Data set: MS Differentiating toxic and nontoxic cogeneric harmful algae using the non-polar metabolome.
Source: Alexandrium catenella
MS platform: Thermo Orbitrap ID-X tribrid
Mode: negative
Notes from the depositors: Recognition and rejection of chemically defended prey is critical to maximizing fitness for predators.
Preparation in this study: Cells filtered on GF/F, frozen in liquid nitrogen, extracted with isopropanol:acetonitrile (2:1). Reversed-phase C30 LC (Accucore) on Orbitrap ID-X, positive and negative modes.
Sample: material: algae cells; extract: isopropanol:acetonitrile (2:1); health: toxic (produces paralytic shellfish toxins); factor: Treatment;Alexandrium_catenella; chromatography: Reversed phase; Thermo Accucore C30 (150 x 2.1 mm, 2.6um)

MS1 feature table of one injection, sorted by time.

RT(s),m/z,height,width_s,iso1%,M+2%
321,1069.666,3.5e5,6,80,30
321,1012.710,1.9e5,4,52,-
321,664.309,1.4e5,5,-,-
321,773.499,1.2e5,4,60,-
321,1571.040,1.0e5,4,-,-
321,1089.504,1.4e5,6,-,-
322,722.503,2.0e5,3,42,-
322,676.513,1.8e5,4,-,-
322,1403.847,1.4e5,4,70,43
322,843.545,1.3e5,4,58,-
322,200.859,8.4e4,17,-,-
323,775.558,5.1e5,5,45,-
323,796.503,1.7e5,6,-,-
323,570.510,1.6e5,3,-,-
323,598.497,1.1e5,4,-,-
323,626.536,9.6e4,3,-,-
323,401.005,9.0e4,13,-,-
323,1095.679,8.9e4,6,-,-
323,799.483,4.7e5,5,57,-
323,1878.054,4.1e5,4,-,-
323,685.505,3.6e5,3,47,-
323,900.658,3.6e5,5,62,36
323,675.476,2.9e5,4,58,33
323,1354.006,1.5e5,3,91,41
323,972.668,1.5e5,9,-,-
323,843.490,1.1e5,6,77,-
323,667.515,1.1e5,5,-,-
323,691.515,9.0e4,7,-,-
325,929.493,2.0e5,4,54,-
325,1059.493,1.8e5,8,59,-
325,800.626,1.1e5,4,-,-
325,871.634,1.0e5,6,68,-
325,1015.689,9.5e4,22,-,-
325,767.568,9.4e4,6,-,-
325,1608.034,9.4e4,3,85,-
325,895.577,3.2e5,11,53,-
325,971.665,2.5e5,9,-,-
325,962.496,2.4e5,4,-,-
325,817.561,2.2e5,7,-,-
325,986.514,2.2e5,4,63,-
